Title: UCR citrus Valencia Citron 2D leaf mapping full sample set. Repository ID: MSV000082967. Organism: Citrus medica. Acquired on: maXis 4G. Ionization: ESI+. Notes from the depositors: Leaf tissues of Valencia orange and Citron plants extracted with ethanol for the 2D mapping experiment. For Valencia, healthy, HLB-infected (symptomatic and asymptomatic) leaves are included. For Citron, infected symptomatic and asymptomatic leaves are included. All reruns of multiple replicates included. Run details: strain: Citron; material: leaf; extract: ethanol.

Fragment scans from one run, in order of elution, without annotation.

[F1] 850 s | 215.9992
| mass/charge | Relative intensity % |
| :-: | :-: |
| 80.946 | 7 |
| 87.974 | 44 |
| 135.926 | 14 |
| 142.990 | 12 |
| 150.102 | 15 |
| 151.946 | 12 |
| 165.113 | 14 |
| 173.986 | 100 |
| 174.990 | 26 |
| 192.021 | 14 |
| 193.995 | 11 |
| 195.115 | 14 |

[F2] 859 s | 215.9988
| mass/charge | Relative intensity % |
| :-: | :-: |
| 80.944 | 4 |
| 87.975 | 34 |
| 90.974 | 6 |
| 135.970 | 6 |
| 147.044 | 6 |
| 173.990 | 100 |
| 176.946 | 5 |
| 179.994 | 6 |
| 200.105 | 3 |
| 216.002 | 17 |

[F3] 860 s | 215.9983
| mass/charge | Relative intensity % |
| :-: | :-: |
| 80.948 | 14 |
| 87.978 | 100 |
| 90.975 | 8 |
| 150.008 | 7 |
| 152.964 | 11 |
| 157.039 | 11 |
| 160.962 | 9 |
| 165.112 | 11 |
| 173.989 | 74 |
| 174.013 | 12 |
| 174.963 | 11 |
| 191.061 | 9 |
| 192.136 | 9 |
| 193.074 | 9 |
| 197.054 | 10 |
| 201.116 | 7 |
| 213.099 | 16 |
| 216.002 | 35 |

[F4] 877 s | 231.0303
| mass/charge | Relative intensity % |
| :-: | :-: |
| 107.062 | 3 |
| 111.088 | 5 |
| 121.964 | 6 |
| 130.965 | 4 |
| 131.962 | 4 |
| 138.993 | 3 |
| 148.951 | 6 |
| 148.976 | 68 |
| 150.976 | 26 |
| 158.975 | 21 |
| 160.969 | 3 |
| 162.989 | 5 |
| 171.827 | 5 |
| 171.994 | 100 |
| 172.952 | 6 |
| 173.002 | 9 |
| 173.996 | 20 |
| 174.027 | 2 |
| 181.008 | 4 |
| 189.020 | 6 |
| 189.114 | 5 |
| 190.012 | 6 |
| 191.025 | 19 |
| 193.002 | 6 |
| 203.018 | 4 |
| 207.013 | 5 |
| 207.037 | 5 |
| 229.037 | 3 |
| 229.120 | 4 |
| 231.028 | 14 |

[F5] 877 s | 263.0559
| mass/charge | Relative intensity % |
| :-: | :-: |
| 116.069 | 4 |
| 121.965 | 41 |
| 123.964 | 16 |
| 131.962 | 5 |
| 138.993 | 3 |
| 139.975 | 5 |
| 144.983 | 33 |
| 145.986 | 14 |
| 146.983 | 10 |
| 162.993 | 11 |
| 179.014 | 4 |
| 181.003 | 100 |
| 182.010 | 8 |
| 183.003 | 17 |
| 190.999 | 7 |
| 202.014 | 7 |
| 203.016 | 4 |
| 204.021 | 28 |
| 205.008 | 9 |
| 205.050 | 5 |
| 206.043 | 11 |
| 207.027 | 5 |
| 223.043 | 4 |
| 239.907 | 2 |
| 242.032 | 3 |
| 263.056 | 10 |

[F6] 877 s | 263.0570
| mass/charge | Relative intensity % |
| :-: | :-: |
| 121.966 | 23 |
| 124.091 | 7 |
| 131.962 | 16 |
| 133.960 | 4 |
| 138.960 | 5 |
| 144.982 | 54 |
| 145.006 | 5 |
| 146.980 | 21 |
| 158.965 | 4 |
| 181.003 | 100 |
| 182.007 | 8 |
| 183.003 | 36 |
| 188.016 | 5 |
| 191.996 | 7 |
| 202.128 | 7 |
| 204.019 | 57 |
| 205.007 | 6 |
| 205.035 | 7 |
| 206.026 | 17 |
| 211.017 | 4 |
| 214.026 | 5 |
| 216.029 | 4 |
| 219.859 | 4 |
| 224.029 | 4 |
| 226.048 | 5 |
| 228.015 | 4 |
| 232.889 | 4 |
| 233.107 | 5 |
| 238.988 | 5 |
| 240.026 | 4 |
| 242.015 | 4 |
| 242.044 | 5 |
| 246.019 | 7 |
| 247.169 | 8 |
| 257.186 | 5 |
| 263.059 | 8 |

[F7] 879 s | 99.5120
| mass/charge | Relative intensity % |
| :-: | :-: |
| 74.938 | 2 |
| 76.933 | 2 |
| 88.004 | 30 |
| 89.003 | 3 |
| 96.007 | 3 |
| 97.010 | 100 |
| 97.058 | 1 |
| 97.074 | 1 |
| 98.006 | 27 |

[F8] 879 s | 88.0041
| mass/charge | Relative intensity % |
| :-: | :-: |
| 77.500 | 100 |

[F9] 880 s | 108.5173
| mass/charge | Relative intensity % |
| :-: | :-: |
| 75.945 | 3 |
| 80.930 | 4 |
| 87.005 | 6 |
| 96.011 | 6 |
| 97.009 | 26 |
| 98.012 | 100 |
| 98.939 | 3 |
| 100.941 | 11 |
| 103.018 | 6 |
| 106.017 | 15 |

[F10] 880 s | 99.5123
| mass/charge | Relative intensity % |
| :-: | :-: |
| 74.940 | 1 |
| 79.000 | 5 |
| 83.996 | 3 |
| 88.004 | 34 |
| 89.002 | 10 |
| 92.946 | 2 |
| 93.005 | 1 |
| 96.015 | 2 |
| 97.010 | 100 |
| 98.007 | 31 |

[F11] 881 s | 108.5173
| mass/charge | Relative intensity % |
| :-: | :-: |
| 78.998 | 6 |
| 80.929 | 11 |
| 82.927 | 5 |
| 86.002 | 9 |
| 87.005 | 36 |
| 87.999 | 8 |
| 89.010 | 7 |
| 96.008 | 8 |
| 97.028 | 4 |
| 98.013 | 100 |
| 98.943 | 3 |
| 99.940 | 4 |
| 100.012 | 7 |
| 106.034 | 5 |

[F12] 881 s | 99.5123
| mass/charge | Relative intensity % |
| :-: | :-: |
| 74.937 | 1 |
| 74.998 | 3 |
| 78.999 | 8 |
| 83.996 | 4 |
| 87.007 | 3 |
| 88.004 | 54 |
| 89.004 | 15 |
| 90.950 | 2 |
| 91.963 | 2 |
| 93.002 | 4 |
| 96.011 | 2 |
| 97.010 | 100 |
| 97.085 | 3 |
| 98.007 | 19 |

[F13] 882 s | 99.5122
| mass/charge | Relative intensity % |
| :-: | :-: |
| 74.942 | 3 |
| 77.999 | 3 |
| 79.000 | 14 |
| 79.020 | 5 |
| 79.995 | 4 |
| 87.004 | 78 |
| 88.004 | 42 |
| 88.022 | 12 |
| 88.109 | 5 |
| 89.005 | 4 |
| 90.948 | 9 |
| 95.011 | 4 |
| 96.009 | 73 |
| 97.009 | 100 |
| 97.089 | 5 |
| 98.009 | 12 |

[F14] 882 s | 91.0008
| mass/charge | Relative intensity % |
| :-: | :-: |
| 78.998 | 9 |
| 85.001 | 10 |
| 87.005 | 26 |
| 88.004 | 100 |
| 88.024 | 37 |
| 88.078 | 6 |
| 89.004 | 12 |

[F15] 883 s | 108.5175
| mass/charge | Relative intensity % |
| :-: | :-: |
| 77.998 | 9 |
| 80.929 | 2 |
| 82.998 | 2 |
| 86.006 | 12 |
| 86.946 | 2 |
| 87.003 | 100 |
| 87.067 | 3 |
| 87.111 | 3 |
| 93.086 | 3 |
| 95.011 | 8 |
| 95.982 | 1 |
| 96.009 | 60 |
| 98.016 | 10 |
| 99.945 | 6 |
| 104.994 | 3 |
| 107.014 | 1 |

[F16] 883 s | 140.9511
| mass/charge | Relative intensity % |
| :-: | :-: |
| 90.946 | 3 |
| 97.969 | 4 |
| 98.898 | 3 |
| 98.975 | 17 |
| 100.947 | 3 |
| 106.951 | 3 |
| 108.960 | 6 |
| 113.965 | 6 |
| 116.983 | 7 |
| 117.011 | 2 |
| 117.937 | 6 |
| 117.995 | 4 |
| 121.960 | 3 |
| 126.931 | 2 |
| 128.952 | 8 |
| 131.972 | 11 |
| 132.990 | 3 |
| 134.988 | 3 |
| 135.943 | 3 |
| 140.952 | 100 |

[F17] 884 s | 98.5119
| mass/charge | Relative intensity % |
| :-: | :-: |
| 77.006 | 2 |
| 77.877 | 4 |
| 77.997 | 4 |
| 78.999 | 2 |
| 86.008 | 10 |
| 87.004 | 95 |
| 87.055 | 2 |
| 88.004 | 5 |
| 88.021 | 2 |
| 89.010 | 2 |
| 90.947 | 8 |
| 96.009 | 100 |
| 97.010 | 23 |

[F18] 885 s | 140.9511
| mass/charge | Relative intensity % |
| :-: | :-: |
| 85.034 | 5 |
| 90.948 | 5 |
| 98.975 | 9 |
| 101.009 | 4 |
| 102.948 | 4 |
| 106.965 | 4 |
| 108.958 | 2 |
| 112.960 | 4 |
| 113.964 | 6 |
| 115.975 | 4 |
| 116.988 | 10 |
| 118.942 | 4 |
| 119.952 | 5 |
| 124.953 | 4 |
| 125.962 | 3 |
| 125.978 | 3 |
| 129.977 | 4 |
| 131.970 | 10 |
| 132.943 | 4 |
| 134.996 | 14 |
| 140.950 | 100 |

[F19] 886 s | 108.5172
| mass/charge | Relative intensity % |
| :-: | :-: |
| 77.998 | 15 |
| 85.097 | 4 |
| 86.006 | 12 |
| 87.004 | 100 |
| 87.054 | 3 |
| 88.009 | 3 |
| 90.904 | 1 |
| 90.945 | 4 |
| 94.114 | 3 |
| 95.009 | 8 |
| 95.939 | 3 |
| 96.009 | 58 |
| 97.029 | 2 |
| 98.012 | 11 |
| 99.059 | 1 |
| 99.949 | 4 |
| 100.943 | 2 |
| 105.012 | 5 |
| 106.036 | 3 |

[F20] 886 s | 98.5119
| mass/charge | Relative intensity % |
| :-: | :-: |
| 74.939 | 2 |
| 77.999 | 6 |
| 86.007 | 2 |
| 87.004 | 100 |
| 87.111 | 2 |
| 88.002 | 7 |
| 88.024 | 2 |
| 88.952 | 1 |
| 90.948 | 1 |
| 90.989 | 2 |
| 94.013 | 2 |
| 95.005 | 1 |
| 96.009 | 83 |
| 97.008 | 10 |

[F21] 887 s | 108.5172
| mass/charge | Relative intensity % |
| :-: | :-: |
| 77.999 | 28 |
| 86.005 | 14 |
| 87.004 | 75 |
| 88.978 | 5 |
| 90.947 | 4 |
| 96.009 | 100 |
| 97.014 | 16 |
| 97.030 | 15 |
| 98.018 | 5 |
| 98.933 | 5 |
| 105.016 | 8 |
| 106.031 | 11 |
| 106.954 | 3 |

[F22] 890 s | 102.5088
| mass/charge | Relative intensity % |
| :-: | :-: |
| 79.018 | 74 |
| 88.023 | 100 |
| 91.025 | 8 |
| 91.998 | 11 |
| 92.040 | 11 |
| 97.028 | 25 |
| 100.000 | 7 |
| 100.950 | 8 |

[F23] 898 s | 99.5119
| mass/charge | Relative intensity % |
| :-: | :-: |
| 77.891 | 6 |
| 77.999 | 36 |
| 81.938 | 3 |
| 82.996 | 7 |
| 87.004 | 100 |
| 90.945 | 24 |
| 96.009 | 80 |
| 97.007 | 14 |

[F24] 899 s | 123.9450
| mass/charge | Relative intensity % |
| :-: | :-: |
| 77.996 | 13 |
| 79.055 | 9 |
| 80.993 | 9 |
| 84.959 | 15 |
| 87.005 | 100 |
| 88.003 | 13 |
| 89.002 | 13 |
| 89.940 | 27 |
| 90.947 | 51 |
| 95.012 | 11 |
| 96.000 | 11 |
| 97.010 | 35 |
| 98.003 | 9 |
| 99.014 | 14 |
| 99.947 | 47 |
| 100.946 | 15 |
| 102.970 | 7 |
| 103.954 | 17 |
| 109.947 | 13 |
| 111.949 | 8 |
| 113.965 | 38 |
| 113.986 | 8 |
| 115.941 | 15 |
| 115.968 | 10 |
| 116.971 | 5 |
| 117.961 | 5 |
| 118.936 | 7 |
| 118.967 | 8 |
| 120.960 | 8 |
| 121.970 | 7 |
